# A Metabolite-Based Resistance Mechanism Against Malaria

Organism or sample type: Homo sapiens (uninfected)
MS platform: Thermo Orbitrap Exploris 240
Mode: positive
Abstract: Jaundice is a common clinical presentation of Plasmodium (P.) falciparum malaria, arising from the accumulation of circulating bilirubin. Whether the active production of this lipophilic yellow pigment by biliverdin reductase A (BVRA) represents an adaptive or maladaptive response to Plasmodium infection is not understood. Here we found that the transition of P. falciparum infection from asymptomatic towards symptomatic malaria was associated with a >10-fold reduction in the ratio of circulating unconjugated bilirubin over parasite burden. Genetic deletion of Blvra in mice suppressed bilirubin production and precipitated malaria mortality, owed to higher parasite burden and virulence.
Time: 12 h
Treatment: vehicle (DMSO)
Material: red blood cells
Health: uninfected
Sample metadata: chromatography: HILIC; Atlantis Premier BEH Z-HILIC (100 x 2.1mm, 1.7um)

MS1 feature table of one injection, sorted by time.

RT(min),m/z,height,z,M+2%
15.61,838.4988,1.5e5,-,-
15.61,793.1025,1.5e5,-,-
15.61,794.3672,1.3e5,-,-
15.63,798.4212,2.6e5,-,-
15.63,799.6325,2.2e5,-,-
15.63,889.3516,1.9e5,-,-
15.63,837.8860,1.5e5,2,-
15.63,794.5785,1.4e5,-,-
15.63,847.9396,1.2e5,-,-
15.63,723.1441,1.1e5,-,-
15.63,887.5861,1.0e5,-,-
15.64,298.1868,5.2e5,-,-
15.64,844.2730,3.6e5,-,-
15.64,896.2905,2.6e5,-,-
15.64,798.1576,2.4e5,-,-
15.64,793.8923,2.0e5,-,-
15.64,847.1629,2.0e5,-,-
15.64,846.5519,1.4e5,-,-
15.64,837.7766,1.1e5,-,-
15.64,836.9963,1.0e5,-,-
15.66,896.7013,3.0e5,-,-
15.66,892.9971,2.9e5,-,-
15.66,813.2152,1.9e5,-,-
15.66,839.3322,1.7e5,2,-
15.66,889.2910,1.5e5,-,-
15.66,800.3139,1.2e5,-,-
15.66,805.3667,9.4e4,-,-
15.67,796.6837,2.2e5,-,-
15.67,798.6307,2.0e5,-,-
15.67,887.1722,1.7e5,-,-
15.67,759.7503,1.1e5,-,-
15.69,896.5830,3.8e5,-,-
15.69,799.9975,2.6e5,-,-
15.69,890.2334,1.9e5,-,-
15.69,888.5279,1.7e5,-,-
15.69,800.4714,1.5e5,-,-
15.69,843.0540,1.5e5,-,-
15.69,795.3152,1.3e5,-,-
15.70,846.8299,4.0e5,-,-
15.70,893.8770,3.0e5,-,-
15.70,896.7597,2.1e5,-,-
15.70,887.6443,1.9e5,-,-
15.70,487.2124,1.4e5,-,-
15.72,838.6067,1.8e5,3,-
15.72,841.9986,1.7e5,-,-
15.72,799.7333,1.7e5,-,-
15.72,758.0008,1.5e5,-,-
15.72,793.1031,1.5e5,-,-
15.72,837.1072,1.4e5,-,-
15.73,893.7010,2.3e5,-,-
15.75,794.7362,5.3e5,-,-
15.75,721.0959,4.5e5,-,-
15.75,846.9408,3.6e5,-,-
15.75,759.1510,3.1e5,2,-
15.75,893.8196,3.1e5,-,-
15.75,887.9977,2.9e5,-,-
15.75,892.8196,2.6e5,-,-
15.75,889.0585,2.4e5,-,-
15.75,797.7368,2.3e5,-,-
15.75,758.2504,2.2e5,-,-
15.75,756.5487,2.0e5,-,-
15.75,793.8385,1.6e5,-,-
15.76,889.8218,5.9e5,-,-
15.76,838.7210,4.7e5,-,-
15.76,846.9969,3.7e5,-,-
15.76,796.5268,3.4e5,-,-
15.76,172.1329,2.8e5,-,-
15.76,850.6704,2.7e5,-,-
15.76,802.4189,2.5e5,-,-
15.76,794.5253,2.4e5,-,-
15.76,779.8821,2.3e5,-,-
15.76,723.3833,2.3e5,-,-
15.76,840.8323,2.2e5,-,-
15.76,762.3009,1.5e5,-,-
15.78,756.9997,6.4e5,-,-
15.78,893.1762,6.4e5,1,-
15.78,796.1583,5.5e5,-,-
15.78,842.4440,4.7e5,-,-
15.78,844.6102,3.6e5,-,-
15.78,896.4064,3.6e5,-,-
15.78,844.2190,3.4e5,2,-
15.78,805.6354,3.4e5,-,-
15.78,798.9987,3.3e5,-,-
15.78,836.9400,3.3e5,2,-
15.78,888.9984,3.2e5,-,-
15.78,93.4821,3.2e5,-,-
15.78,797.6845,3.2e5,1,-
15.78,888.3508,3.0e5,-,-
15.78,170.1172,2.8e5,-,-
15.78,892.8790,2.8e5,-,-
15.78,894.2310,2.4e5,-,-
15.78,98.9744,2.2e5,-,-
15.78,894.6435,1.8e5,-,-
15.78,93.5068,1.5e5,-,-
15.80,757.6018,4.9e5,-,-
15.80,799.0519,3.9e5,-,-
15.80,888.9388,3.6e5,-,-
15.80,838.2182,3.6e5,3,-
15.80,896.5242,3.4e5,-,-
15.80,837.8308,2.9e5,3,-
15.80,892.3513,2.7e5,-,-
15.80,794.9453,2.7e5,-,-
15.80,840.7774,2.7e5,-,-
15.80,93.4883,2.6e5,-,-
15.80,813.3203,2.5e5,-,-
15.80,756.5012,2.3e5,-,-
15.80,894.2891,2.3e5,-,-
15.80,837.0519,2.0e5,-,-
15.80,98.9613,1.9e5,-,-
15.80,795.4754,1.9e5,-,-
15.80,892.7017,1.8e5,-,-
15.81,796.2623,6.3e5,-,-
15.81,893.4701,5.8e5,-,-
15.81,721.2873,5.6e5,-,-
15.81,889.9992,5.5e5,-,-
15.81,857.5682,5.4e5,-,-
15.81,838.8304,4.9e5,3,-
15.81,844.4956,4.5e5,-,-
15.81,503.3180,4.4e5,-,-
15.81,794.6833,4.0e5,-,-
15.81,721.4309,3.9e5,-,-
15.81,889.5263,3.7e5,-,-
15.81,779.4260,3.7e5,-,-
15.81,887.4074,3.7e5,-,-
15.81,857.1676,3.4e5,-,-
15.81,892.9386,3.3e5,-,-
15.81,796.1046,3.3e5,-,-
15.81,68.2406,3.2e5,-,-
15.81,793.9979,3.2e5,-,-
15.81,887.8824,3.0e5,1,-
15.81,798.2639,2.6e5,-,-
15.81,886.8784,2.5e5,-,-
15.81,887.5287,2.3e5,-,-
15.81,98.9679,2.2e5,-,-
15.81,98.9810,2.1e5,-,-
15.81,669.0779,1.9e5,-,-
15.81,308.0906,1.8e5,-,-
15.81,885.3501,1.8e5,-,-
15.81,794.4741,1.8e5,-,-
15.81,844.9990,1.8e5,-,-
15.81,848.9960,1.8e5,-,-
15.81,98.9876,1.7e5,-,-
15.81,651.1143,1.7e5,-,-
15.81,98.9548,1.5e5,-,-
15.83,857.2672,6.2e5,2,-
15.83,840.5546,5.8e5,-,-
15.83,889.9406,5.1e5,-,-
15.83,838.7759,4.4e5,-,-
15.83,797.8422,4.2e5,1,-
15.83,857.3674,3.9e5,2,-
15.83,796.4733,3.8e5,-,-
15.83,896.6427,3.7e5,-,-
15.83,838.3305,3.6e5,3,-
15.83,798.5783,3.4e5,-,-
15.83,890.1157,3.1e5,-,-
15.83,891.4695,2.9e5,-,-
15.83,794.0496,2.8e5,-,-
15.83,795.9996,2.5e5,-,-
15.83,837.2195,2.3e5,-,-
15.83,636.1438,2.3e5,-,-
15.83,639.6139,2.1e5,-,-
15.83,836.2195,2.0e5,-,-
15.83,800.4183,2.0e5,-,-
15.83,886.7048,2.0e5,-,-
15.84,893.1169,5.5e5,-,-
15.84,307.0827,4.9e5,-,-
15.84,844.3839,4.8e5,-,-
15.84,838.0538,4.7e5,-,-
15.84,888.0545,4.7e5,-,-
15.84,893.2933,4.2e5,-,-
15.84,798.1055,4.2e5,-,-
15.84,666.0696,4.2e5,-,-
15.84,858.3368,3.9e5,-,-
15.84,858.2822,3.9e5,-,-
15.84,887.2321,3.5e5,-,-
15.84,892.7623,3.4e5,-,-
15.84,887.4693,3.2e5,-,-
15.84,839.2218,2.9e5,-,-
15.84,723.4789,2.9e5,-,-
15.84,805.4767,2.8e5,-,-
15.84,799.6328,2.6e5,-,-
15.84,890.2926,2.5e5,-,-
15.84,188.1277,2.4e5,-,-
15.84,139.1227,1.3e5,-,-
15.86,889.7632,6.4e5,-,-
15.86,846.7182,6.0e5,-,-
15.86,840.1105,5.6e5,-,-
15.86,893.2347,5.5e5,-,-
15.86,890.3513,4.9e5,-,-
15.86,842.1106,4.8e5,-,-
15.86,891.5868,4.7e5,-,-
15.86,850.3918,4.1e5,-,-
15.86,892.2921,3.6e5,-,-
15.86,892.9975,3.3e5,-,-
15.86,796.0520,3.2e5,-,-
15.86,340.0803,3.2e5,-,-
15.86,837.1642,3.0e5,-,-
15.86,885.5808,2.9e5,-,-
15.86,795.2628,2.8e5,-,-
15.86,779.7907,2.8e5,-,-
